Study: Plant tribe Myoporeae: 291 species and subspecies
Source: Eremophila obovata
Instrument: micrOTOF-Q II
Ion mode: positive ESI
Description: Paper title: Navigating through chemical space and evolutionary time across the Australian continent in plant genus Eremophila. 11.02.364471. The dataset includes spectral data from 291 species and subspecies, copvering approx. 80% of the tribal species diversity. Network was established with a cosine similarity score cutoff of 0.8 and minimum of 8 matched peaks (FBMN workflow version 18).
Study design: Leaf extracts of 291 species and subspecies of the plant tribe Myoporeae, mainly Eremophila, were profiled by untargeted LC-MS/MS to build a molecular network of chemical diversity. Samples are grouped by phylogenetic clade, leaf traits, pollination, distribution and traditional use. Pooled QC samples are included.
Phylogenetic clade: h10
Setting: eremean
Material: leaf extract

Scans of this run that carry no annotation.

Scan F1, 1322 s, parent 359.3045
m/z:
57.031 57.068 67.054 69.069 71.085 72.085 75.044 79.053 81.070 82.074 83.084 85.065 85.101 86.103 95.086 96.088 97.101 99.118 109.101 111.118 112.113 113.133 123.116 124.117 127.144 137.133 151.145 201.189 249.256 267.268 268.269 285.282 286.279 304.298 341.303 342.314
Rel. Int.:
6 13 30 21 100 5 7 10 59 7 48 8 87 8 87 12 40 18 39 26 5 11 33 6 6 12 16 5 10 37 8 12 6 6 41 8

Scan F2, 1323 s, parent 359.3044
m/z:
67.054 69.069 71.085 72.088 75.044 81.069 83.085 85.101 86.105 87.044 89.060 95.085 96.098 97.101 98.101 99.117 103.075 109.101 111.080 111.113 113.132 117.090 123.118 123.153 125.133 137.135 139.118 151.154 249.256 267.276 268.263 269.272 285.268 303.292 341.307 342.298
Rel. Int.:
10 17 100 6 5 37 34 65 3 4 4 80 4 38 3 9 3 36 3 8 6 3 12 3 4 10 4 6 4 20 5 3 8 3 16 8

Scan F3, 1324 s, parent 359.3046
m/z:
57.069 67.053 69.068 71.085 72.090 75.044 79.052 81.069 82.072 83.086 84.086 85.101 86.103 95.085 96.089 97.101 99.118 103.076 109.102 110.105 111.120 111.153 113.129 123.119 124.119 125.131 137.138 151.150 249.263 250.257 267.267 268.263 285.287 286.281 341.300 342.305
Rel. Int.:
4 22 12 100 6 8 3 37 6 29 4 97 9 78 7 36 22 4 43 4 9 3 16 27 4 5 10 3 4 4 24 5 7 9 32 4

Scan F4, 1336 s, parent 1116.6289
m/z:
91.045 163.062 325.110 335.262 487.168 504.399 595.467 596.475 613.477 614.493 615.493 670.663
Rel. Int.:
6 24 26 29 14 7 6 6 100 27 14 5

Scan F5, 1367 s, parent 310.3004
m/z:
67.051 72.082 156.151 295.286
Rel. Int.:
52 100 38 38

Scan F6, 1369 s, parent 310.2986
m/z:
72.080
Rel. Int.:
100

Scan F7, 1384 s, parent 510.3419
m/z:
64.986 191.187 207.133 232.132 232.212 233.135 250.147 250.187 408.891 413.393 510.349
Rel. Int.:
6 5 5 100 8 14 11 10 6 6 22

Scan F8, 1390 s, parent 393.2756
m/z:
209.136 302.187 375.896 376.262 377.262 378.258
Rel. Int.:
2 4 2 100 29 10

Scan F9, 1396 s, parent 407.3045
m/z:
91.053 93.072 95.084 107.088 121.077 133.101 135.117 137.060 161.095 161.153 179.105 180.118 390.272
Rel. Int.:
9 8 6 26 6 25 15 9 39 7 100 15 7

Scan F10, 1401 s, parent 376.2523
m/z:
209.129 292.186 292.251 293.194 302.187 357.254 358.238 359.248 376.257
Rel. Int.:
7 9 5 6 17 4 5 5 100

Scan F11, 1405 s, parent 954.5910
m/z:
145.051 149.129 163.071 243.221 261.218 262.220 263.237 333.245 335.255 336.261 337.270 339.287 407.281 515.419 595.477 613.481 614.493 615.505
Rel. Int.:
6 7 11 10 9 8 5 12 63 10 14 5 5 5 23 100 32 11

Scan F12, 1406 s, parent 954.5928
m/z:
85.027 149.123 151.111 163.059 259.211 261.217 325.082 333.246 334.249 335.260 336.264 337.272 503.382 521.414 540.438 595.474 596.481 613.479 614.488 615.496 645.914 776.534 954.599
Rel. Int.:
10 6 7 15 7 7 6 10 7 71 24 28 6 8 6 32 11 100 59 17 7 6 12

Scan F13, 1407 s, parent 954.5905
m/z:
91.039 123.111 125.123 135.119 145.054 163.060 180.078 254.062 259.199 261.221 305.243 309.277 325.113 333.247 335.256 336.260 337.269 338.278 361.278 405.323 423.262 491.389 497.289 517.375 522.461 529.401 559.431 595.490 595.636 596.472 613.483 614.481 615.492 759.272
Rel. Int.:
5 3 3 4 5 11 4 3 5 11 3 4 4 10 69 9 16 5 3 3 4 3 5 4 3 4 4 11 4 15 100 63 13 4

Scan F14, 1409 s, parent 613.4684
m/z:
83.084 85.069 93.068 95.084 109.098 121.104 123.117 125.112 135.115 137.131 149.131 160.126 161.132 175.147 213.166 233.203 241.188 243.208 255.216 259.208 261.220 280.267 319.239 321.245 321.328 333.239 335.255 336.256 337.274 391.320 430.330 503.367 521.454 544.412 595.471 596.484
Rel. Int.:
15 13 13 24 25 15 32 14 20 22 18 16 15 17 19 19 14 19 13 48 30 15 12 13 17 23 100 28 25 18 15 13 19 26 49 22

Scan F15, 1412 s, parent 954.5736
m/z:
95.087 145.052 151.156 163.063 243.210 249.186 259.206 261.224 262.218 325.109 333.242 334.246 335.260 336.271 337.267 337.325 338.273 516.386 548.130 595.482 596.475 604.586 613.340 613.483 613.789 614.486 615.479 615.582 719.390
Rel. Int.:
6 5 4 11 4 3 5 12 3 3 7 4 67 7 16 8 5 3 3 9 12 4 3 100 3 42 11 4 3

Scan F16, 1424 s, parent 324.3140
m/z:
86.095 210.455
Rel. Int.:
100 35

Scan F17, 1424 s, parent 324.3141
m/z:
86.097
Rel. Int.:
100

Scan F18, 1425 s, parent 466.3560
m/z:
95.082 105.068 133.103 135.083 169.138 186.126 206.153 207.154 208.146 279.242 367.235
Rel. Int.:
4 3 3 3 3 4 100 22 3 4 3

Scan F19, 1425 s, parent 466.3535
m/z:
206.153 207.154
Rel. Int.:
100 17

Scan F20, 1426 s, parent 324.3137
m/z:
86.094 87.101 173.213 226.803
Rel. Int.:
100 13 8 8

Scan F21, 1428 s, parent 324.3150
m/z:
86.097 156.137
Rel. Int.:
100 9

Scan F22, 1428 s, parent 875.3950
m/z:
593.277 594.278 859.512
Rel. Int.:
100 62 49

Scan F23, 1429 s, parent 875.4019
m/z:
137.088 161.126 320.257 398.307 593.278 594.269
Rel. Int.:
34 34 33 39 100 42

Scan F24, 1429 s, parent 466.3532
m/z:
135.068 206.154 207.157 384.246
Rel. Int.:
2 100 12 2

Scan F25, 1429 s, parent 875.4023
m/z:
323.233 531.237 575.632 593.279 593.364 594.262 857.398
Rel. Int.:
32 32 31 100 35 42 33

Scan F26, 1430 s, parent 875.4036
m/z:
99.120 137.092 181.123 592.897 593.263 594.273 595.244 742.529
Rel. Int.:
48 51 47 54 100 87 63 53

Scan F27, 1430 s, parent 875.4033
m/z:
533.261 546.451 593.300 594.300 789.462
Rel. Int.:
41 38 100 41 42

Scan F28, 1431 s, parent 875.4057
m/z:
593.278
Rel. Int.:
100

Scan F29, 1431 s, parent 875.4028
m/z:
593.265 594.288 873.392
Rel. Int.:
100 48 41

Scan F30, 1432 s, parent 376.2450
m/z:
208.241 218.129 292.211 293.186 302.184
Rel. Int.:
36 34 42 55 100

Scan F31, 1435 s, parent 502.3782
m/z:
163.135 165.090 189.128 207.138 208.141 209.161 225.143 261.222 262.217 392.318
Rel. Int.:
8 6 16 100 15 7 5 10 9 5

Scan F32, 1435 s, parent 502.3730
m/z:
91.060 107.081 109.102 165.095 179.141 189.130 191.148 207.139 208.138 209.164 261.226 359.261 378.954 401.024
Rel. Int.:
6 7 7 13 9 20 7 100 14 9 25 5 5 6

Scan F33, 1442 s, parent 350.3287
m/z:
69.072 86.094 112.077 168.141 211.180
Rel. Int.:
21 100 62 17 17

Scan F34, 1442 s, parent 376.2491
m/z:
292.195 292.250 293.183 294.272 302.196 303.198
Rel. Int.:
100 27 44 29 49 27

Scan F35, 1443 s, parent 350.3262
m/z:
86.099 112.075
Rel. Int.:
51 100

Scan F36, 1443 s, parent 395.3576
m/z:
81.067 95.083 97.096 107.084 123.124 175.140 189.177 199.149 247.251 255.207 287.337 292.202 302.185 358.237 376.258 377.265 378.262 395.357
Rel. Int.:
6 6 6 5 6 5 5 5 5 5 5 6 6 6 100 86 14 5

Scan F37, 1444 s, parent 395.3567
m/z:
79.051 81.065 85.111 93.067 95.087 107.099 119.092 131.086 135.118 145.097 147.115 159.116 161.132 173.173 185.164 255.247 275.256 376.259 377.262 378.260 379.272
Rel. Int.:
6 12 5 5 9 9 7 5 7 13 6 6 6 7 5 5 5 95 100 9 6

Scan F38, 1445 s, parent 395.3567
m/z:
69.070 81.073 83.097 94.092 95.091 99.117 107.085 111.117 133.097 144.090 145.099 147.117 159.114 161.130 163.141 177.102 302.185 376.259 377.264 378.264
Rel. Int.:
9 16 6 6 9 5 5 6 10 5 11 8 14 10 5 7 10 100 80 13

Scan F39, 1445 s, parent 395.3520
m/z:
85.099 109.105 131.084 133.099 135.117 145.099 147.117 149.129 159.118 163.143 173.131 213.168 241.188 255.228 302.178 342.393 376.256 377.265 378.263
Rel. Int.:
8 9 6 15 12 11 10 8 16 5 9 6 5 9 6 6 100 73 26

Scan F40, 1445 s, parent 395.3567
m/z:
81.068 83.088 84.093 93.070 95.082 97.104 105.068 121.112 131.084 133.107 145.099 147.117 148.116 159.116 173.127 173.161 199.147 213.174 275.252 293.197 303.227 376.260 377.261 378.269 395.362
Rel. Int.:
5 6 9 6 5 7 8 5 9 10 11 9 9 19 6 7 6 5 7 5 5 100 62 19 24
